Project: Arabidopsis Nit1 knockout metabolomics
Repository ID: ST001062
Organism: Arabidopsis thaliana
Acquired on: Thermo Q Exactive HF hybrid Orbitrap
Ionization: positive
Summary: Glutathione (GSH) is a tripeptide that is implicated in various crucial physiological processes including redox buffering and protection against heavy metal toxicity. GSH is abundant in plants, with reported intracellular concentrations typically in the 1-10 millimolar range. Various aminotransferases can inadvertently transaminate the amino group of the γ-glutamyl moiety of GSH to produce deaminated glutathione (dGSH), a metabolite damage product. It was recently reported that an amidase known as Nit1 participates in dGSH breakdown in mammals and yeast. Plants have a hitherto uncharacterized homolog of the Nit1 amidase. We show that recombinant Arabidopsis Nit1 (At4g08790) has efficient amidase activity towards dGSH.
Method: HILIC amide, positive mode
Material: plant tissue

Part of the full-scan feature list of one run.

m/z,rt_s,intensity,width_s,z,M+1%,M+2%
189.087,514,8.2e5,4,-,-,-
130.040,514,7.9e5,4,-,-,-
244.130,514,4.0e6,3,-,-,-
346.125,514,2.0e6,3,-,-,-
85.048,514,1.4e6,3,-,-,-
328.126,514,1.2e6,2,-,-,-
221.113,514,1.2e6,2,-,-,-
198.089,515,6.2e6,7,-,-,-
256.130,515,4.6e6,4,1,13,-
147.071,515,4.5e6,2,-,-,-
288.142,515,4.3e6,2,-,-,-
265.103,515,4.2e6,4,-,-,-
215.018,515,4.1e6,4,-,-,-
118.086,515,3.0e6,17,-,-,-
142.098,515,1.7e6,6,-,-,-
152.092,515,1.5e6,2,-,-,-
457.112,515,1.4e6,4,-,-,-
235.093,515,1.4e6,5,-,-,-
286.213,515,1.3e6,3,-,-,-
344.109,515,1.3e6,2,-,-,-
243.098,515,1.2e6,3,-,-,-
172.072,515,1.1e6,3,-,-,-
249.108,515,1.1e6,4,-,-,-
245.113,515,1.0e6,3,-,-,-
293.135,515,9.4e5,4,-,-,-
175.108,515,9.3e5,6,-,-,-
190.071,515,8.5e5,4,-,-,-
309.130,515,8.2e5,3,-,-,-
287.135,515,7.9e5,3,-,-,-
255.145,515,7.8e5,2,-,-,-
247.093,515,7.7e5,3,-,-,-
448.166,515,7.5e5,2,-,-,-
87.055,515,4.0e6,1,-,-,-
230.114,515,1.7e6,4,-,-,-
439.132,516,1.2e6,2,-,-,-
169.058,516,9.7e5,3,-,-,-
309.116,516,2.3e6,3,-,-,-
150.076,517,6.4e6,5,-,-,-
231.145,517,6.0e6,4,1,10,-
381.080,517,1.5e6,4,-,-,-
242.187,517,1.2e6,3,-,-,-
216.094,517,1.2e6,2,-,-,-
475.177,517,1.9e6,4,1,13,-
134.955,517,1.5e6,3,-,-,-
131.205,517,1.4e6,2,-,-,-
293.085,517,1.1e6,3,-,-,-
171.017,517,5.3e6,3,-,-,-
70.029,517,4.1e6,4,-,-,-
98.024,517,2.7e6,4,-,-,-
146.165,517,1.5e6,5,-,-,-
157.061,517,1.3e6,6,-,-,-
175.119,517,8.0e5,5,-,-,-
360.140,518,1.2e6,4,-,-,-
499.135,519,4.9e6,2,1,22,13
365.106,519,2.8e6,6,1,19,-
280.114,519,1.7e6,3,-,-,-
250.075,519,1.2e6,4,-,-,-
144.066,519,1.1e6,8,-,-,-
268.085,519,1.0e6,4,-,-,-
385.129,519,5.7e6,4,1,21,-
87.063,519,1.9e6,3,-,-,-
153.092,519,1.8e6,3,-,-,-
240.090,519,1.7e6,6,-,-,-
163.071,519,1.6e6,4,-,-,-
147.565,519,1.1e6,2,-,-,-
147.084,519,9.9e5,2,-,-,-
163.080,519,9.5e5,6,-,-,-
86.057,519,8.5e5,3,-,-,-
105.074,520,1.3e6,3,-,-,-
323.194,520,9.5e5,4,-,-,-
149.058,520,5.1e6,3,-,-,-
133.068,520,4.3e6,3,-,-,-
131.034,520,3.0e6,3,-,-,-
145.884,520,1.9e6,2,-,-,-
150.286,520,1.8e6,3,-,-,-
85.028,521,2.1e6,2,-,-,-
147.568,521,1.4e6,2,-,-,-
352.118,521,1.4e6,3,-,-,-
150.073,521,1.3e6,3,-,-,-
148.556,521,1.3e6,3,-,-,-
264.108,521,1.2e6,4,-,-,-
375.188,521,9.9e5,2,-,-,-
361.183,521,9.6e5,3,-,-,-
279.101,521,7.7e5,3,-,-,-
180.087,521,6.4e6,8,-,-,-
228.171,521,4.2e6,3,-,-,-
218.114,521,3.0e6,4,-,-,-
217.130,521,1.3e6,3,-,-,-
170.042,521,1.2e6,2,-,-,-
425.204,521,1.0e6,2,-,-,-
220.082,521,6.8e6,2,1,9,-
172.145,521,2.8e6,3,-,-,-
368.734,521,1.5e6,3,2,40,-
296.134,521,1.1e6,7,-,-,-
125.043,521,8.4e5,2,-,-,-
293.135,521,7.8e5,6,-,-,-
116.071,522,4.4e6,2,-,-,-
133.097,522,1.9e6,4,-,-,-
159.068,522,9.6e5,1,-,-,-
201.160,522,9.5e5,3,-,-,-
236.074,522,7.6e5,9,-,-,-
70.065,523,3.1e6,3,-,-,-
373.181,523,2.3e6,3,-,-,-
185.165,523,8.0e5,3,-,-,-
177.100,523,4.1e6,4,-,-,-
232.202,523,2.6e6,3,-,-,-
130.098,523,1.3e6,4,-,-,-
160.074,523,1.1e6,3,-,-,-
158.093,523,8.9e5,4,-,-,-
116.071,524,4.6e6,3,1,7,40
280.085,524,3.9e6,2,-,-,-
321.177,524,3.0e6,4,1,8,-
115.087,524,2.5e6,4,-,-,-
288.203,524,2.4e6,3,1,13,-
114.055,524,1.8e6,4,-,-,-
261.156,524,1.8e6,2,-,-,-
456.163,524,1.7e6,3,-,-,-
230.133,524,1.5e6,6,-,-,-
146.165,524,1.4e6,7,-,-,-
218.066,524,1.1e6,3,-,-,-
247.177,524,1.0e6,3,-,-,-
74.060,524,9.8e5,9,-,-,-
441.155,524,8.7e5,3,-,-,-
250.092,524,7.8e5,5,-,-,-
175.119,524,7.7e5,6,-,-,-
147.149,524,7.5e5,2,-,-,-
291.130,524,4.9e6,4,-,-,-
391.159,524,2.1e6,3,1,5,-
275.172,524,1.4e6,4,-,-,-
215.150,524,1.1e6,2,-,-,-
171.149,525,3.9e6,3,1,12,-
102.055,525,2.4e6,4,-,-,-
74.097,525,2.2e6,20,-,-,-
202.166,525,2.0e6,3,1,8,-
189.173,525,1.5e6,3,-,-,-
164.092,526,6.7e6,4,1,8,-
431.120,526,3.4e6,3,1,11,-
277.140,526,2.1e6,4,1,10,-
238.045,526,1.9e6,4,-,-,-
244.202,526,1.6e6,2,-,-,-
198.053,526,1.2e6,4,-,-,-
371.182,526,1.2e6,3,1,22,-
315.101,526,9.9e5,4,-,-,-
282.119,526,6.5e6,5,1,12,3
301.170,526,2.5e6,4,1,15,-
337.161,526,2.1e6,4,1,12,-
277.187,526,2.0e6,3,1,12,-
279.169,526,1.3e6,3,2,31,-
264.108,526,1.2e6,4,1,12,-
254.019,526,1.0e6,4,-,-,-
309.130,527,4.5e6,3,1,12,-
252.108,527,4.0e6,3,1,13,-
246.061,527,1.6e6,6,-,-,-
238.092,527,7.9e5,8,-,-,-
221.113,527,4.8e6,2,-,-,-
280.103,527,2.2e6,2,-,-,-
234.098,527,1.7e6,3,-,-,-
72.081,527,1.1e6,6,-,-,-
333.177,527,8.9e5,2,-,-,-
321.130,527,1.7e6,1,-,-,-
507.102,527,1.4e6,2,-,-,-
172.072,527,1.1e6,1,-,-,-
360.150,528,2.5e6,10,-,-,-
615.242,529,4.0e6,2,-,-,-
97.076,529,3.9e6,1,-,-,-
153.111,529,1.1e6,6,-,-,-
132.400,529,7.8e5,5,-,-,-
132.984,529,3.8e6,4,-,-,-
129.313,529,3.7e6,2,-,-,-
524.535,529,2.6e6,3,-,-,-
248.208,529,2.2e6,7,-,-,-
115.100,529,2.1e6,5,-,-,-
73.064,529,1.2e6,3,-,-,-
577.469,529,9.8e5,5,-,-,-
129.314,530,4.4e6,5,-,-,-
132.982,530,4.3e6,5,-,-,-
131.542,530,2.5e6,3,-,-,-
261.251,530,3.4e6,6,-,-,-
130.718,530,2.5e6,4,-,-,-
433.265,530,1.9e6,2,-,-,-
66.068,531,6.7e6,3,-,-,-
297.228,531,3.5e6,5,-,-,-
173.021,531,1.8e6,4,-,-,-
131.142,531,2.8e6,5,-,-,-
130.716,531,2.5e6,4,-,-,-
162.076,532,3.0e6,7,-,-,-
131.105,532,1.8e6,3,-,-,-
217.089,532,1.1e6,3,-,-,-
299.225,532,1.1e6,5,-,-,-
180.087,532,3.0e6,6,-,-,-
333.272,533,3.3e6,3,-,-,-
277.140,533,1.0e6,3,-,-,-
118.065,534,2.2e6,10,-,-,-
348.071,534,3.4e6,4,-,-,-
146.165,534,1.7e6,3,-,-,-
151.626,535,1.5e6,3,-,-,-
287.135,535,8.0e5,4,-,-,-
129.315,535,7.6e5,4,-,-,-
449.192,535,7.6e5,2,-,-,-
301.115,535,2.8e6,3,1,13,-
